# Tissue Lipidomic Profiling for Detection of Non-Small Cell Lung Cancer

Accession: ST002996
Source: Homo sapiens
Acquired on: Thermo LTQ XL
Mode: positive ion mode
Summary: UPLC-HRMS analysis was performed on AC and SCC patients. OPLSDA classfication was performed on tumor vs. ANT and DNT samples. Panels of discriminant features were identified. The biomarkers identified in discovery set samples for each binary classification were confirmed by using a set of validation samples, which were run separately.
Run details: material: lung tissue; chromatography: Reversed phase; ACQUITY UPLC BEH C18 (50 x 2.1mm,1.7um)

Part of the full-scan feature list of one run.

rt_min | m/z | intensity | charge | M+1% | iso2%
5.03 | 677.5583 | 6.2e7 | 1 | 44 | 10
5.03 | 778.5343 | 1.5e7 | 1 | 39 | -
5.03 | 864.6221 | 1.0e7 | 1 | 52 | 17
5.03 | 727.5730 | 1.0e7 | 1 | 61 | 21
5.05 | 806.5692 | 2.0e9 | 1 | 49 | 14
5.05 | 730.5378 | 8.9e8 | 1 | 45 | 12
5.05 | 758.5591 | 1.4e8 | 1 | 21 | -
5.05 | 828.5490 | 2.1e7 | 1 | 50 | -
5.07 | 795.5137 | 6.8e7 | 1 | 54 | 17
5.07 | 623.5022 | 1.9e7 | 1 | 50 | -
5.07 | 817.4987 | 1.0e7 | 1 | 49 | -
5.07 | 793.4982 | 9.4e6 | 1 | 48 | -
5.07 | 792.5600 | 8.8e6 | 1 | 38 | -
5.09 | 365.1049 | 4.3e7 | 1 | 12 | -
5.09 | 788.5166 | 2.9e7 | 1 | 46 | -
5.09 | 812.5421 | 2.2e7 | 1 | 53 | -
5.09 | 769.4989 | 1.3e7 | 1 | 45 | -
5.09 | 205.0680 | 1.3e7 | - | - | -
5.09 | 712.4885 | 1.3e7 | 1 | 47 | -
5.09 | 814.5582 | 1.2e7 | - | - | -
5.09 | 649.5186 | 1.0e7 | 1 | 56 | 22
5.09 | 755.5166 | 8.5e6 | - | - | -
5.11 | 122.0812 | 3.7e7 | 1 | 5 | -
5.11 | 369.3511 | 3.5e7 | 1 | 37 | 6
5.11 | 840.5731 | 2.9e7 | 1 | 56 | 16
5.11 | 387.2888 | 1.8e7 | 1 | 23 | -
5.11 | 845.5288 | 1.6e7 | 1 | 48 | 19
5.11 | 747.5146 | 1.5e7 | 1 | 44 | -
5.11 | 802.5351 | 8.5e6 | 1 | 51 | -
5.13 | 780.5533 | 1.2e9 | 1 | 50 | -
5.13 | 599.5026 | 5.6e7 | 1 | 42 | 12
5.13 | 876.5582 | 3.5e7 | 1 | 47 | -
5.13 | 738.5057 | 3.4e7 | 1 | 44 | 10
5.13 | 838.5578 | 1.4e7 | 1 | 51 | -
5.13 | 746.5092 | 1.3e7 | - | - | -
5.13 | 816.5725 | 1.2e7 | 1 | 42 | 21
5.13 | 363.2889 | 1.1e7 | 1 | 31 | -
5.15 | 859.5321 | 1.4e7 | 1 | 49 | -
5.15 | 821.5291 | 1.1e7 | 1 | 50 | -
5.15 | 823.5452 | 1.0e7 | 1 | 54 | -
5.16 | 689.5586 | 8.1e8 | 1 | 42 | 10
5.16 | 184.0731 | 6.0e7 | - | - | -
5.16 | 523.4717 | 2.5e7 | 1 | 34 | -
5.16 | 124.9999 | 9.5e6 | - | - | -
5.18 | 692.5215 | 1.3e8 | 1 | 43 | 8
5.18 | 721.5844 | 5.6e7 | 1 | 42 | 11
5.24 | 902.5734 | 2.2e7 | 1 | 51 | 18
5.24 | 840.6203 | 1.2e7 | 1 | 53 | -
5.24 | 784.5122 | 1.1e7 | 1 | 44 | -
5.24 | 885.5482 | 9.8e6 | - | - | -
5.28 | 782.5691 | 2.3e9 | 1 | 46 | 13
5.34 | 549.4872 | 1.2e7 | 1 | 40 | -
5.34 | 121.1224 | 1.2e7 | - | - | -
5.34 | 715.5740 | 9.0e6 | 1 | 39 | 16
5.38 | 768.5527 | 3.8e7 | 1 | 50 | 13
5.38 | 788.5435 | 1.4e7 | 1 | 46 | -
5.39 | 852.5584 | 9.7e6 | 1 | 50 | -
5.43 | 718.5369 | 3.5e7 | 1 | 38 | 11
5.43 | 625.5182 | 3.1e7 | 1 | 38 | 12
5.43 | 740.5582 | 1.2e7 | 1 | 52 | 12
5.45 | 764.5201 | 2.6e7 | 1 | 50 | 15
5.45 | 814.5584 | 1.7e7 | 1 | 56 | 11
5.45 | 121.1224 | 1.4e7 | - | - | -
5.45 | 794.5671 | 1.1e7 | 1 | 54 | 18
5.49 | 719.5688 | 6.7e7 | 1 | 45 | -
5.49 | 766.5731 | 1.2e7 | 1 | 59 | -
5.51 | 878.5737 | 1.9e7 | 1 | 48 | 15
5.51 | 738.5027 | 1.2e7 | 1 | 54 | -
5.56 | 756.5540 | 1.2e9 | 1 | 46 | -
5.56 | 121.1224 | 1.3e7 | - | - | -
5.56 | 778.5348 | 1.1e7 | 1 | 54 | -
5.58 | 536.1649 | 2.8e7 | 1 | 49 | 31
5.58 | 760.5118 | 1.6e7 | 1 | 44 | 12
5.60 | 744.5531 | 8.1e7 | 1 | 46 | 12
5.60 | 575.5028 | 7.0e7 | 1 | 40 | -
5.60 | 790.5754 | 2.4e7 | 1 | 53 | -
5.64 | 747.5161 | 1.6e7 | 1 | 47 | -
5.69 | 806.5694 | 7.3e8 | 1 | 51 | 29
5.71 | 764.5569 | 4.6e7 | 1 | 51 | -
5.71 | 773.5315 | 1.8e7 | - | - | -
5.71 | 786.5275 | 9.9e6 | 1 | 47 | -
5.73 | 601.5185 | 6.7e7 | 1 | 43 | 11
5.73 | 790.5572 | 4.9e7 | 1 | 47 | -
5.73 | 740.5218 | 4.0e7 | 1 | 45 | 13
5.73 | 770.5684 | 3.1e7 | 1 | 49 | 15
5.73 | 121.1224 | 1.3e7 | - | - | -
5.75 | 1194.8173 | 2.0e7 | 1 | 89 | 34
5.77 | 832.5841 | 1.3e8 | 1 | 56 | 16
5.77 | 858.5996 | 3.5e7 | 1 | 53 | 19
5.77 | 313.2733 | 9.7e6 | 1 | 20 | -
5.77 | 774.5347 | 8.0e6 | - | - | -
5.79 | 792.5912 | 6.0e7 | 1 | 51 | 12
5.84 | 725.5552 | 9.4e6 | 1 | 37 | -
5.88 | 339.2890 | 3.6e7 | 1 | 24 | 4
5.88 | 775.5461 | 1.0e7 | 1 | 52 | 16
5.90 | 706.5380 | 1.0e9 | 1 | 41 | 11
5.92 | 703.5103 | 1.6e7 | - | - | -
5.92 | 703.5229 | 1.0e7 | - | - | -
5.92 | 121.1224 | 9.9e6 | - | - | -
5.95 | 703.5746 | 2.4e9 | 1 | 41 | 10
5.95 | 184.0731 | 4.9e7 | 1 | 6 | -
5.99 | 703.6383 | 1.8e7 | 1 | 32 | -
5.99 | 703.6257 | 1.4e7 | 1 | 39 | -
6.06 | 536.5034 | 1.1e7 | 1 | 49 | -
6.06 | 518.4927 | 9.5e6 | 1 | 43 | -
6.13 | 782.5697 | 1.6e9 | 1 | 47 | -
6.13 | 729.5894 | 3.2e7 | 1 | 51 | 13
6.13 | 862.6228 | 9.3e6 | 1 | 55 | 19
6.17 | 782.4937 | 8.9e6 | 1 | 47 | -
6.23 | 808.5843 | 4.6e8 | 1 | 51 | 14
6.23 | 764.5203 | 2.8e7 | 1 | 52 | 18
6.25 | 732.5536 | 9.7e8 | 1 | 44 | 12
6.25 | 748.5266 | 2.4e7 | 1 | 56 | 22
6.25 | 790.5730 | 2.2e7 | 1 | 56 | -
6.25 | 722.5112 | 1.9e7 | 1 | 43 | -
6.28 | 790.5367 | 1.4e7 | 1 | 46 | 9
6.28 | 337.2733 | 9.6e6 | 1 | 32 | -
6.28 | 540.5347 | 8.6e6 | 1 | 32 | -
6.36 | 834.5991 | 2.7e7 | 1 | 50 | -
6.40 | 758.5691 | 3.3e9 | 1 | 44 | 11
6.40 | 836.5423 | 5.2e7 | 1 | 54 | -
6.45 | 758.6407 | 2.4e7 | 1 | 34 | -
6.45 | 758.4766 | 8.3e6 | 1 | 46 | -
6.47 | 758.6266 | 1.6e7 | - | - | -
6.49 | 121.1224 | 8.1e6 | - | - | -
6.53 | 784.5847 | 8.5e8 | 1 | 49 | 14
6.53 | 854.5731 | 9.0e6 | 1 | 51 | -
6.64 | 551.5027 | 3.7e7 | 1 | 35 | 9
6.66 | 705.5898 | 2.9e8 | 1 | 42 | 11
6.66 | 904.5897 | 6.8e7 | 1 | 53 | 17
6.66 | 887.5630 | 2.7e7 | 1 | 54 | 17
6.68 | 627.5340 | 8.4e7 | 1 | 45 | 11
6.68 | 818.6051 | 1.7e7 | 1 | 56 | -
6.68 | 121.1224 | 9.2e6 | - | - | -
6.74 | 740.5201 | 9.8e7 | 1 | 48 | -
6.74 | 690.5423 | 8.5e6 | 1 | 48 | -
6.77 | 577.5184 | 9.7e7 | 1 | 40 | 8
6.81 | 766.5368 | 7.1e7 | 1 | 48 | -
6.83 | 720.5530 | 1.7e8 | 1 | 45 | 11
6.85 | 766.5741 | 4.6e8 | 1 | 52 | -
6.88 | 768.5433 | 9.7e6 | 1 | 22 | -
6.90 | 717.5896 | 6.5e7 | 1 | 44 | 12
6.94 | 792.5911 | 9.9e7 | 1 | 56 | -
7.00 | 748.5268 | 1.6e8 | 1 | 56 | -
7.00 | 692.5582 | 1.9e7 | 1 | 46 | 11
7.00 | 763.5300 | 1.0e7 | 1 | 30 | -
7.00 | 121.1224 | 9.8e6 | - | - | -
7.03 | 746.5686 | 9.1e7 | 1 | 45 | 10
7.03 | 796.5834 | 5.4e7 | 1 | 52 | -
7.05 | 716.5572 | 2.0e7 | 1 | 38 | -
7.07 | 812.5427 | 8.3e7 | 1 | 46 | 15
7.07 | 774.5421 | 3.4e7 | - | - | -
7.07 | 762.5271 | 2.1e7 | - | - | -
7.09 | 863.5638 | 1.0e7 | - | - | -
7.11 | 716.5220 | 1.4e8 | 1 | 44 | 10
7.11 | 775.5465 | 2.9e7 | - | - | -
7.11 | 838.5580 | 2.2e7 | 1 | 54 | -
7.15 | 612.1813 | 1.2e7 | 1 | 40 | 21
7.18 | 768.5898 | 6.7e8 | 1 | 49 | -
7.22 | 742.5736 | 1.5e8 | 1 | 46 | -
7.22 | 610.1835 | 3.3e7 | 1 | 52 | -
7.24 | 794.6054 | 5.8e8 | 1 | 52 | 14
7.26 | 742.5370 | 2.1e8 | 1 | 45 | 13
7.26 | 604.5374 | 3.7e7 | 1 | 24 | 5
7.28 | 776.5518 | 1.2e7 | - | - | -
7.33 | 792.5824 | 4.1e7 | - | - | -
7.35 | 772.5838 | 1.5e8 | 1 | 48 | 12
7.35 | 603.5341 | 8.5e7 | - | - | -
7.35 | 718.5729 | 4.0e7 | 1 | 45 | 8
7.35 | 880.5899 | 1.9e7 | 1 | 52 | 16
7.37 | 121.1224 | 1.1e7 | 1 | 11 | -
7.42 | 810.5998 | 3.7e8 | 1 | 52 | 14
7.42 | 834.5997 | 1.7e8 | 1 | 53 | -
7.42 | 820.6200 | 2.6e7 | 1 | 56 | 13
7.42 | 798.5966 | 1.0e7 | 1 | 51 | 15
7.44 | 788.5426 | 1.2e8 | 1 | 47 | -
7.48 | 780.5888 | 1.2e7 | 1 | 52 | -
7.51 | 836.6126 | 6.4e7 | 1 | 46 | 13
7.53 | 744.5894 | 2.6e8 | 1 | 48 | 11
7.57 | 663.4531 | 3.0e8 | 1 | 48 | 13
7.57 | 770.6039 | 1.5e8 | 1 | 48 | 8
7.57 | 719.6051 | 9.9e6 | - | - | -
7.59 | 680.4795 | 1.1e8 | 1 | 47 | 11
7.59 | 721.5064 | 9.3e6 | 1 | 62 | 83
7.63 | 724.5272 | 5.9e8 | 1 | 47 | 12
7.63 | 750.5421 | 1.5e8 | 1 | 48 | -
7.67 | 538.5190 | 1.8e8 | 1 | 38 | 8
7.67 | 520.5084 | 1.5e8 | 1 | 39 | 7
7.76 | 734.6225 | 1.6e7 | 1 | 54 | -
7.76 | 734.6569 | 8.4e6 | 1 | 36 | -
7.78 | 735.6411 | 9.5e6 | 1 | 21 | -
7.82 | 734.5691 | 3.2e9 | 1 | 42 | 11
7.86 | 734.6377 | 2.0e7 | - | - | -
7.99 | 838.5568 | 8.7e6 | 1 | 54 | -
8.03 | 733.6109 | 1.4e7 | - | - | -
8.05 | 731.6053 | 1.1e8 | - | - | -
8.05 | 814.5577 | 2.8e7 | 1 | 48 | -
8.07 | 734.6231 | 8.5e6 | 1 | 36 | -
8.11 | 760.5852 | 1.4e9 | 1 | 47 | 12
8.13 | 732.6087 | 5.2e7 | - | - | -
8.15 | 811.6030 | 2.4e8 | - | - | -
8.19 | 700.5264 | 2.8e7 | - | - | -
8.19 | 760.6574 | 8.7e6 | - | - | -
8.20 | 810.5999 | 4.7e8 | - | - | -
8.20 | 836.6156 | 2.0e7 | 1 | 55 | -
8.22 | 792.5519 | 1.9e7 | 1 | 59 | -
8.22 | 783.6371 | 1.3e7 | 1 | 54 | 15
8.24 | 701.5296 | 1.2e7 | 1 | 30 | -
8.26 | 757.6213 | 1.8e7 | 1 | 48 | -
8.32 | 121.1224 | 8.3e6 | - | - | -
8.38 | 842.5783 | 8.4e6 | - | - | -
8.42 | 790.6119 | 8.6e6 | - | - | -
8.47 | 786.5242 | 1.3e7 | 1 | 42 | -
8.51 | 786.6007 | 2.0e9 | 1 | 47 | 13
8.51 | 840.5737 | 5.0e7 | 1 | 54 | -
8.57 | 882.6047 | 1.9e7 | 1 | 50 | 19
8.61 | 540.5349 | 1.4e7 | 1 | 40 | 11
8.61 | 865.5798 | 1.1e7 | 1 | 54 | 23
8.63 | 727.5449 | 1.3e7 | - | - | -
8.63 | 663.4533 | 1.0e7 | 1 | 49 | -
8.67 | 809.6520 | 2.9e7 | 1 | 49 | 13
8.67 | 820.6206 | 1.1e7 | 1 | 56 | -
8.69 | 738.5426 | 3.6e7 | 1 | 48 | 14
8.69 | 579.5340 | 1.7e7 | 1 | 50 | 12
8.72 | 796.6202 | 5.9e7 | 1 | 50 | 14
8.72 | 692.5214 | 1.2e7 | 1 | 41 | 15
8.80 | 718.5375 | 1.1e8 | 1 | 45 | 11
8.80 | 605.5495 | 6.5e7 | 1 | 43 | 10
8.80 | 733.6209 | 5.4e7 | 1 | 49 | 14
8.80 | 822.6357 | 2.0e7 | 1 | 59 | 14
8.80 | 577.5180 | 7.9e6 | - | - | -
8.84 | 718.5740 | 2.6e8 | 1 | 46 | -
8.84 | 121.1224 | 1.1e7 | - | - | -
8.94 | 768.5532 | 3.8e8 | 1 | 47 | 13
8.94 | 121.1224 | 9.5e6 | - | - | -
8.95 | 794.5684 | 1.3e7 | 1 | 47 | 13
9.01 | 121.1224 | 9.3e6 | - | - | -
9.05 | 748.5841 | 1.2e8 | 1 | 45 | 11
9.05 | 794.6049 | 7.3e7 | 1 | 55 | -
9.05 | 684.2020 | 1.7e7 | 1 | 63 | 43
9.07 | 812.6154 | 2.7e8 | 1 | 52 | 15
9.07 | 744.5893 | 1.2e8 | 1 | 47 | -
9.09 | 790.5586 | 3.5e8 | 1 | 47 | 13
9.16 | 745.6220 | 1.6e7 | - | - | -
9.18 | 793.5672 | 9.9e6 | - | - | -
9.20 | 774.5995 | 7.1e7 | 1 | 46 | 12
9.24 | 776.5580 | 7.5e7 | 1 | 55 | -
9.24 | 121.1224 | 1.0e7 | - | - | -
9.29 | 634.5397 | 1.6e7 | 1 | 53 | -
9.33 | 720.5898 | 4.5e8 | 1 | 45 | 12
9.35 | 746.5604 | 2.2e7 | - | - | -
9.42 | 746.6052 | 4.8e8 | 1 | 48 | 12
9.44 | 744.5533 | 2.5e8 | 1 | 47 | -
9.44 | 660.5553 | 1.7e7 | 1 | 44 | -
9.46 | 603.5336 | 8.7e6 | - | - | -
9.47 | 797.6235 | 1.4e8 | 1 | 30 | 6
9.47 | 822.6360 | 2.5e7 | 1 | 55 | -
9.49 | 829.6781 | 2.7e7 | 1 | 57 | 15
9.49 | 749.6155 | 1.0e7 | 1 | 15 | -
9.51 | 770.6047 | 3.5e7 | 1 | 45 | -
9.53 | 796.6206 | 2.8e8 | - | - | -
9.56 | 817.5773 | 8.0e6 | - | - | -
9.62 | 848.6518 | 1.6e7 | 1 | 56 | 16
9.62 | 816.5738 | 1.4e7 | - | - | -
9.64 | 759.5722 | 2.1e7 | - | - | -
9.64 | 704.5775 | 1.1e7 | - | - | -
9.66 | 800.6144 | 2.1e7 | 1 | 45 | 13
9.66 | 782.5684 | 1.4e7 | - | - | -
9.66 | 121.1224 | 1.3e7 | - | - | -
9.66 | 775.6321 | 8.2e6 | 1 | 47 | -
9.73 | 838.6310 | 1.7e8 | 1 | 55 | 16
9.73 | 758.5687 | 4.2e7 | - | - | -
9.73 | 827.6627 | 1.4e7 | 1 | 62 | -
9.75 | 794.5682 | 2.6e7 | 1 | 54 | 12
9.75 | 703.5742 | 2.3e7 | - | - | -
9.75 | 121.1224 | 1.3e7 | - | - | -
9.81 | 677.5302 | 8.9e6 | 1 | 23 | -
9.83 | 772.6203 | 1.0e8 | 1 | 49 | 11
9.88 | 610.5400 | 2.6e7 | 1 | 60 | 20
9.88 | 676.5268 | 2.2e7 | - | - | -
9.88 | 121.1224 | 1.4e7 | - | - | -
9.90 | 770.5684 | 6.6e7 | 1 | 46 | 10
9.96 | 636.5556 | 2.0e7 | 1 | 46 | 10
10.01 | 752.5591 | 8.8e8 | 1 | 48 | 13
10.01 | 778.5734 | 7.8e7 | 1 | 49 | -
10.03 | 702.5428 | 3.2e8 | 1 | 45 | 11
10.05 | 732.5549 | 1.2e7 | - | - | -
10.09 | 121.1224 | 1.3e7 | - | - | -
10.16 | 548.5397 | 1.7e7 | 1 | 36 | 9
10.18 | 566.5503 | 2.6e7 | 1 | 38 | 9
10.25 | 762.6010 | 1.3e9 | 1 | 46 | 12
10.32 | 759.6368 | 3.5e8 | 1 | 49 | 13
10.38 | 121.1224 | 1.1e7 | - | - | -
10.40 | 728.5581 | 7.9e7 | 1 | 45 | -
10.40 | 791.6242 | 3.8e7 | - | - | -
10.47 | 788.6167 | 1.4e9 | 1 | 47 | 13
10.55 | 788.5401 | 8.5e6 | 1 | 57 | -
10.57 | 811.6685 | 7.7e8 | 1 | 54 | -
10.57 | 184.0731 | 3.2e7 | - | - | -
10.64 | 796.5843 | 7.4e7 | 1 | 51 | 14
10.68 | 798.6349 | 1.2e7 | - | - | -
10.70 | 785.6523 | 1.6e8 | 1 | 50 | -
10.70 | 121.1224 | 1.4e7 | - | - | -
10.82 | 822.6355 | 1.4e7 | 1 | 54 | -
10.82 | 730.5692 | 1.2e7 | 1 | 42 | -
10.84 | 815.6343 | 4.3e7 | 1 | 30 | 7
10.84 | 779.5769 | 2.4e7 | - | - | -
10.91 | 814.6310 | 8.7e7 | - | - | -
10.93 | 778.5736 | 4.7e7 | - | - | -
10.93 | 121.1224 | 1.5e7 | - | - | -
10.97 | 565.5662 | 8.4e6 | 1 | 38 | 8
11.03 | 838.6864 | 1.3e7 | - | - | -
11.05 | 121.1224 | 1.6e7 | - | - | -
11.07 | 755.5746 | 2.5e7 | 1 | 27 | -
11.07 | 720.5527 | 1.8e7 | 1 | 47 | -
11.09 | 837.6831 | 2.3e7 | - | - | -
11.09 | 766.5739 | 1.1e7 | - | - | -
11.15 | 840.6459 | 1.2e7 | - | - | -
11.17 | 847.6896 | 8.3e6 | - | - | -
11.19 | 716.5579 | 1.9e7 | 1 | 47 | -
11.19 | 822.5988 | 8.6e6 | 1 | 46 | 15
11.25 | 605.5491 | 2.7e7 | 1 | 47 | 9
11.27 | 746.5696 | 6.1e8 | 1 | 46 | 12
11.27 | 686.5711 | 8.7e6 | - | - | -
11.34 | 824.6514 | 4.9e7 | 1 | 52 | 14
11.34 | 662.5708 | 1.1e7 | 1 | 50 | 11
11.34 | 788.6746 | 8.1e6 | 1 | 30 | -
11.37 | 731.6055 | 9.0e6 | - | - | -
11.40 | 761.6517 | 8.4e7 | 1 | 49 | 13
11.40 | 772.5833 | 2.0e7 | - | - | -
11.46 | 773.5867 | 9.6e6 | - | - | -
11.48 | 844.6050 | 3.8e7 | 1 | 54 | 16
11.50 | 746.6045 | 4.9e7 | 1 | 52 | -
11.52 | 799.6679 | 1.4e8 | 1 | 52 | 15
11.56 | 813.6828 | 1.8e8 | 1 | 51 | 15
11.56 | 820.5948 | 8.5e6 | - | - | -
11.58 | 121.1224 | 1.7e7 | - | - | -
11.62 | 818.5893 | 6.5e7 | 1 | 47 | -
11.62 | 773.6234 | 1.1e7 | - | - | -
11.68 | 831.6939 | 1.6e8 | 1 | 52 | 15
11.68 | 772.6202 | 3.4e7 | - | - | -
11.68 | 776.6146 | 1.5e7 | 1 | 47 | 18
11.71 | 773.6526 | 8.5e7 | 1 | 49 | 13
11.81 | 780.5894 | 2.3e8 | 1 | 50 | -
11.83 | 825.6842 | 2.8e7 | - | - | -
11.83 | 806.6813 | 1.3e7 | - | - | -
11.83 | 802.6304 | 1.3e7 | 1 | 51 | 14
11.85 | 759.2215 | 2.5e7 | 1 | 77 | -
11.85 | 870.6205 | 9.5e6 | - | - | -
11.87 | 758.2209 | 3.2e7 | - | - | -
11.91 | 805.6781 | 2.6e7 | - | - | -
11.91 | 826.6881 | 1.6e7 | 1 | 28 | 7
11.91 | 761.2192 | 9.4e6 | 1 | 50 | -
11.93 | 866.6620 | 1.1e7 | 1 | 62 | -
11.97 | 748.6209 | 2.5e8 | 1 | 49 | 13
12.09 | 850.6672 | 1.8e7 | 1 | 61 | -
12.09 | 121.1224 | 1.6e7 | - | - | -
12.11 | 829.6783 | 6.2e7 | 1 | 49 | -
12.20 | 662.5715 | 3.8e8 | 1 | 48 | 12
12.20 | 774.6336 | 7.5e7 | 1 | 51 | 12
12.20 | 824.6516 | 4.6e7 | 1 | 47 | -
12.20 | 645.5446 | 2.6e7 | 1 | 48 | 12
12.22 | 341.3047 | 3.2e7 | 1 | 25 | 4
12.24 | 667.5264 | 5.8e7 | 1 | 48 | 12
12.24 | 688.5865 | 1.4e7 | 1 | 54 | 15
12.31 | 782.6021 | 4.3e7 | 1 | 48 | -
12.33 | 683.5003 | 1.6e7 | 1 | 46 | -
12.35 | 876.6830 | 4.6e7 | 1 | 62 | -
12.35 | 803.6631 | 1.9e7 | 1 | 51 | -
12.35 | 617.5110 | 1.1e7 | - | - | -
12.37 | 612.5558 | 1.5e7 | 1 | 36 | 10
12.37 | 384.3468 | 1.2e7 | - | - | -
12.37 | 663.4529 | 9.0e6 | 1 | 49 | 14
12.41 | 121.1224 | 1.7e7 | - | - | -
12.50 | 807.6077 | 8.0e6 | - | - | -
12.52 | 704.5580 | 3.9e7 | 1 | 41 | -
12.62 | 338.3413 | 2.4e7 | - | - | -
12.62 | 806.6050 | 1.7e7 | - | - | -
12.62 | 826.6620 | 1.5e7 | 1 | 50 | -
12.66 | 1134.7867 | 1.2e7 | 1 | 66 | 30
12.70 | 730.5741 | 2.3e8 | 1 | 47 | 12
12.74 | 800.6510 | 1.7e7 | 1 | 52 | -
12.79 | 756.5893 | 1.5e7 | 1 | 47 | -
12.81 | 643.5265 | 1.9e7 | 1 | 43 | -
12.81 | 1108.7708 | 8.1e6 | - | - | -
12.83 | 852.6824 | 1.2e7 | 1 | 63 | 18
12.85 | 638.5711 | 3.9e7 | 1 | 48 | 13
12.89 | 835.6650 | 3.1e7 | 1 | 57 | -
12.95 | 121.1224 | 1.4e7 | - | - | -
12.98 | 813.7633 | 1.8e7 | 1 | 40 | 11
13.04 | 121.1224 | 1.5e7 | - | - | -
13.04 | 813.6039 | 1.5e7 | 1 | 31 | -
13.08 | 813.6842 | 2.4e9 | 1 | 49 | -
13.19 | 790.6305 | 4.2e7 | 1 | 48 | 17
13.27 | 594.5815 | 1.1e7 | 1 | 43 | 14
13.31 | 787.6691 | 1.4e9 | 1 | 49 | -
13.33 | 839.6988 | 1.2e8 | 1 | 56 | -
13.33 | 816.6467 | 1.8e7 | 1 | 51 | 17
13.35 | 646.6125 | 7.1e7 | 1 | 44 | -
13.35 | 628.6018 | 3.8e7 | 1 | 42 | -
